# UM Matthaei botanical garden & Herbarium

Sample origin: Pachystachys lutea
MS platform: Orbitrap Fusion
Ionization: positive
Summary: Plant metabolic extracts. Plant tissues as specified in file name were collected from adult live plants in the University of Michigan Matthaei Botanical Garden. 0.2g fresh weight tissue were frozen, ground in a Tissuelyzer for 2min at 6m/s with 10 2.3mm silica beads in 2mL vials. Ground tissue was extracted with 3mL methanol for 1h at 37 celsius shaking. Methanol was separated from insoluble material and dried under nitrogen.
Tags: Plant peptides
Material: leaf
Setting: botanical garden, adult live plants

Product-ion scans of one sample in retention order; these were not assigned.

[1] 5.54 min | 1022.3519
Mz = np.array([97.0287, 167.0337, 175.0384, 205.0850, 207.0653, 233.8641, 275.0910, 321.0952, 339.1074, 381.1300, 459.3757, 587.1580, 917.1867])
y = np.array([14.3, 20.8, 6.8, 4.8, 100.0, 3.1, 9.7, 15.8, 7.2, 3.5, 3.7, 3.6, 3.6])

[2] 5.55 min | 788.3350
Mz = np.array([97.0288, 147.0441, 190.0864, 208.0969, 316.1021, 334.1130, 348.1079, 366.1180, 462.1402])
y = np.array([10.1, 100.0, 17.8, 75.1, 4.1, 5.5, 3.2, 18.5, 6.5])

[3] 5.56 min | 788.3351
Mz = np.array([97.0289, 147.0441, 190.0862, 208.0969, 316.1013, 334.1131, 348.1086, 366.1175, 462.1400, 480.1489])
y = np.array([9.1, 100.0, 15.9, 85.7, 5.3, 5.0, 3.9, 20.8, 5.7, 3.3])

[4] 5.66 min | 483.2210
Mz = np.array([147.0441, 208.0968, 292.1389, 321.1683, 420.1656, 438.1759, 483.2201])
y = np.array([41.4, 24.7, 4.2, 1.4, 1.7, 4.1, 100.0])

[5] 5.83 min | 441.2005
Mz = np.array([227.0553, 228.0631, 301.1285, 367.1272, 441.1996])
y = np.array([3.8, 10.4, 65.4, 2.1, 100.0])

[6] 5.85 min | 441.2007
Mz = np.array([227.0548, 228.0630, 301.1284, 367.1272, 441.1995])
y = np.array([3.2, 15.3, 75.6, 2.9, 100.0])

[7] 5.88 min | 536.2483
Mz = np.array([73.9611, 105.9073, 179.7885, 230.0795, 298.2904, 299.0620, 390.1162, 408.1261, 518.2353, 536.2469])
y = np.array([1.6, 1.8, 1.8, 6.7, 2.1, 4.9, 18.5, 19.4, 11.5, 100.0])

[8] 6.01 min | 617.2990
Mz = np.array([130.0657, 204.0655, 205.0972, 223.1062, 246.1130, 356.1602, 384.7844, 399.0679, 414.1676, 438.2039, 467.2065, 511.1990, 541.2808, 543.2238, 556.7229])
y = np.array([6.5, 41.0, 4.4, 4.3, 6.8, 10.6, 3.2, 3.1, 6.1, 4.1, 9.2, 37.1, 9.7, 100.0, 3.6])

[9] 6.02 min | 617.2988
Mz = np.array([130.0655, 204.0656, 205.0976, 246.1131, 356.1632, 364.1331, 398.2085, 414.1679, 467.2071, 511.1976, 541.2843, 543.2239, 585.2739])
y = np.array([5.3, 38.7, 4.9, 7.4, 6.5, 4.0, 4.1, 3.7, 6.3, 36.5, 6.8, 100.0, 4.5])

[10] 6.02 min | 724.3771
Mz = np.array([81.0706, 85.0288, 127.0385, 189.1125, 193.1222, 211.1326, 223.1325, 227.1290, 273.1839, 285.1691, 291.1952, 291.2252, 347.2202, 365.2323, 466.2909])
y = np.array([3.1, 3.3, 3.8, 5.6, 4.1, 3.7, 6.5, 3.2, 10.3, 10.1, 62.1, 4.4, 4.6, 100.0, 3.2])

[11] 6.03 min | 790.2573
Mz = np.array([97.0289, 283.0965, 297.1130, 305.0806, 325.1070, 337.1073, 342.1120, 349.1066, 355.1174, 367.1185, 421.1282, 439.1382, 457.1476, 748.3623])
y = np.array([21.3, 20.7, 9.6, 26.6, 100.0, 80.0, 4.5, 4.5, 15.9, 15.7, 54.1, 9.7, 39.3, 3.5])

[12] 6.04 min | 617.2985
Mz = np.array([137.9690, 204.0660, 223.1074, 246.1129, 249.1923, 251.9706, 273.2637, 314.2110, 342.6635, 356.1604, 467.2080, 511.1971, 541.2814, 543.2248])
y = np.array([3.6, 36.2, 5.9, 7.8, 4.8, 4.0, 3.7, 4.4, 3.9, 8.5, 8.1, 35.3, 6.8, 100.0])

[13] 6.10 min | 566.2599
Mz = np.array([81.0718, 136.0416, 230.0786, 317.1756, 325.1433, 343.1539, 388.0997, 404.2066, 406.1107, 420.1265, 566.2578])
y = np.array([3.1, 3.1, 17.2, 4.6, 16.0, 100.0, 6.8, 11.4, 3.3, 3.8, 25.6])

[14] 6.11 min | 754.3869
Mz = np.array([71.0501, 125.0960, 135.0806, 153.0909, 163.0745, 271.1681, 289.1803, 363.2168, 381.2271, 395.2428])
y = np.array([3.2, 3.9, 3.8, 4.6, 5.0, 5.4, 19.2, 11.7, 9.0, 100.0])

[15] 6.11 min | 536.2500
Mz = np.array([190.0869, 230.0788, 329.1584, 360.1052, 372.1441, 444.1639, 462.1735, 518.2361, 536.2468])
y = np.array([3.8, 62.8, 3.7, 78.6, 3.0, 5.5, 100.0, 82.4, 83.9])

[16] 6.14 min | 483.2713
Mz = np.array([168.0649, 180.0651, 184.0613, 224.1279, 236.1283, 242.1396, 249.0713, 252.1233, 254.1386, 271.1079, 299.1029, 317.1130, 335.1246, 447.2480])
y = np.array([3.8, 4.8, 3.5, 25.5, 60.4, 3.5, 3.1, 3.6, 100.0, 18.0, 9.4, 13.5, 7.3, 7.5])

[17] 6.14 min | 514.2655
Mz = np.array([70.0427, 138.0553, 147.0441, 156.0411, 159.0293, 190.0864, 208.0974, 227.0834, 435.2154, 463.0226, 514.2660])
y = np.array([6.7, 14.9, 100.0, 8.0, 9.8, 17.6, 73.1, 15.0, 10.0, 9.1, 9.6])

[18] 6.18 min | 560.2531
Mz = np.array([147.0442, 164.0845, 170.8155, 208.0970, 324.1263, 428.7161, 486.1808, 560.2465])
y = np.array([100.0, 4.0, 4.0, 60.2, 9.4, 4.8, 8.7, 15.1])

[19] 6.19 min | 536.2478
Mz = np.array([212.0678, 230.0788, 360.1052, 372.1433, 388.0997, 444.1623, 462.1735, 518.2362, 536.2469])
y = np.array([3.8, 84.8, 79.0, 3.4, 3.3, 4.2, 100.0, 79.4, 84.0])

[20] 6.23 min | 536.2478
Mz = np.array([212.0671, 230.0789, 299.0612, 360.1052, 372.1403, 444.1644, 462.1733, 518.2365, 536.2468])
y = np.array([3.8, 85.7, 3.1, 78.3, 5.3, 7.1, 100.0, 78.0, 95.8])

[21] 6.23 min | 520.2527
Mz = np.array([230.0791, 299.6873, 313.1624, 336.3925, 344.1103, 392.1317, 393.0163, 428.1680, 446.1786, 502.2418, 520.2518])
y = np.array([28.4, 1.7, 1.7, 1.8, 41.1, 22.7, 1.8, 5.2, 48.3, 50.7, 100.0])

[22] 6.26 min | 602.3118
Mz = np.array([170.0998, 209.1534, 272.1187, 273.1277, 277.2164, 295.2260, 326.2145, 335.2037, 352.2307, 361.1201, 370.2420, 455.2574, 527.2791, 602.3100])
y = np.array([3.7, 4.3, 19.7, 3.4, 11.5, 3.5, 3.0, 4.9, 11.4, 7.1, 7.7, 100.0, 6.1, 3.5])

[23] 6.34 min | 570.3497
Mz = np.array([81.0343, 83.0861, 95.0500, 111.0806, 175.1117, 193.1224, 211.1332, 235.1316, 267.1589, 285.1697, 309.1698])
y = np.array([7.5, 5.1, 3.0, 4.3, 5.5, 100.0, 8.8, 3.9, 73.7, 96.7, 13.5])

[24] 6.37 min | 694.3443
Mz = np.array([72.0413, 81.0705, 106.8917, 118.9443, 136.0777, 141.8633, 163.0390, 201.2488, 213.0526, 227.8261, 273.1855, 291.1655, 291.1955, 311.1251, 340.6919, 435.2181, 453.2266, 471.2370, 521.4297, 532.2887, 581.8557, 681.3893])
y = np.array([3.6, 6.7, 4.0, 4.3, 3.8, 4.3, 4.7, 4.7, 4.8, 4.4, 12.9, 8.3, 100.0, 5.7, 4.5, 26.0, 29.7, 6.1, 5.0, 13.2, 4.9, 4.6])

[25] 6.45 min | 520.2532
Mz = np.array([392.1311, 446.1768, 464.3861, 520.2510])
y = np.array([44.1, 43.7, 5.6, 100.0])

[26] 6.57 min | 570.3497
Mz = np.array([81.0344, 83.0862, 111.0806, 157.1022, 175.1120, 193.1224, 211.1324, 235.1335, 267.1589, 285.1696, 299.1861, 309.1693])
y = np.array([7.3, 6.3, 3.0, 3.1, 8.1, 100.0, 10.4, 5.1, 54.6, 98.0, 3.7, 11.8])

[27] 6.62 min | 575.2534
Mz = np.array([81.0706, 109.0289, 111.0445, 127.0392, 133.1014, 145.1016, 191.0013, 257.1895, 275.2007, 293.2110, 349.2378, 391.2482])
y = np.array([3.5, 3.4, 3.5, 3.5, 3.2, 3.1, 3.9, 12.3, 100.0, 20.6, 27.9, 3.5])

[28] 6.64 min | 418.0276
Mz = np.array([253.2648, 297.0438, 315.0536, 333.0648, 377.0018, 395.0103, 413.0234, 418.0280])
y = np.array([5.4, 17.1, 33.0, 20.6, 20.9, 100.0, 20.8, 5.5])

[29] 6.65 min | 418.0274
Mz = np.array([59.0687, 63.0558, 142.1199, 297.0433, 315.0530, 333.0638, 377.0009, 381.1806, 395.0108, 413.0223])
y = np.array([3.7, 3.8, 4.3, 18.5, 27.5, 23.3, 18.9, 4.4, 100.0, 11.9])

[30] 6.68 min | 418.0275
Mz = np.array([124.0761, 125.0794, 266.8852, 288.1060, 297.0427, 315.0535, 330.1160, 333.0638, 337.6551, 344.1306, 376.9995, 386.1785, 395.0107, 410.2739, 413.0226, 418.0259])
y = np.array([31.2, 12.7, 4.8, 6.7, 25.4, 32.0, 11.4, 24.7, 6.1, 11.3, 27.5, 43.7, 100.0, 5.8, 22.8, 4.9])

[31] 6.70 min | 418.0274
Mz = np.array([50.9037, 124.0758, 157.0439, 249.2861, 289.0735, 297.0436, 315.0536, 333.0650, 344.1306, 351.0235, 377.0012, 386.1792, 395.0106, 413.0221, 418.0266])
y = np.array([3.9, 6.3, 4.7, 4.8, 7.8, 20.3, 28.8, 16.6, 4.9, 6.3, 21.1, 5.9, 100.0, 21.9, 9.9])

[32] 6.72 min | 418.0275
Mz = np.array([61.9802, 74.0709, 84.0614, 112.0641, 152.0196, 297.0437, 315.0540, 333.0650, 377.0021, 395.0110, 395.6739, 413.0237, 418.0292])
y = np.array([3.7, 3.9, 4.6, 4.4, 6.0, 23.1, 31.3, 25.0, 20.3, 100.0, 4.9, 20.8, 6.1])

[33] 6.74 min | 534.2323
Mz = np.array([98.1054, 137.1567, 153.0518, 155.1897, 164.0709, 171.8480, 183.0634, 185.0782, 230.0786, 250.2518, 262.2527, 280.2633, 345.1522, 360.1413, 372.1425, 502.2387, 516.4820, 534.2291])
y = np.array([1.0, 1.0, 1.0, 1.1, 1.1, 1.1, 1.5, 3.4, 16.2, 1.4, 15.9, 2.3, 1.7, 11.1, 2.6, 2.5, 1.7, 100.0])

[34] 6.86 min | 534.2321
Mz = np.array([92.9888, 149.0029, 184.0734, 185.0788, 230.0795, 250.2538, 262.2533, 269.1927, 272.0898, 280.2632, 338.1500, 345.1531, 372.1432, 516.4792, 534.2308])
y = np.array([2.2, 1.9, 33.1, 6.3, 9.6, 4.5, 31.2, 2.3, 6.1, 4.7, 2.3, 2.7, 6.9, 2.4, 100.0])

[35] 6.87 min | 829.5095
Mz = np.array([113.9402, 228.0217, 426.8630, 519.2921, 521.6504, 549.8056, 551.2765, 829.5087])
y = np.array([5.7, 5.6, 6.7, 24.8, 6.6, 7.2, 7.4, 100.0])

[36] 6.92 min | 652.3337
Mz = np.array([199.0395, 225.0542, 239.0701, 253.0861, 291.1392, 301.1212, 309.1489, 319.1328, 337.1434, 355.1540, 398.1992, 416.2058, 490.2821])
y = np.array([4.0, 3.9, 6.8, 4.0, 3.4, 6.6, 4.8, 20.6, 100.0, 64.3, 6.5, 3.7, 5.8])

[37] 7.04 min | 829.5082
Mz = np.array([66.0227, 220.7784, 333.2029, 359.2470, 474.8507, 519.2938, 529.0956, 548.1725, 551.2820, 732.2539, 829.5068])
y = np.array([4.0, 4.8, 10.4, 6.0, 5.5, 26.5, 5.7, 5.0, 9.1, 5.9, 100.0])

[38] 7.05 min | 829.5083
Mz = np.array([206.0078, 362.7001, 410.7470, 519.2930, 534.4602, 551.2829, 556.4465, 781.2701, 829.5065])
y = np.array([4.8, 4.9, 4.9, 27.0, 5.2, 10.5, 5.3, 4.8, 100.0])
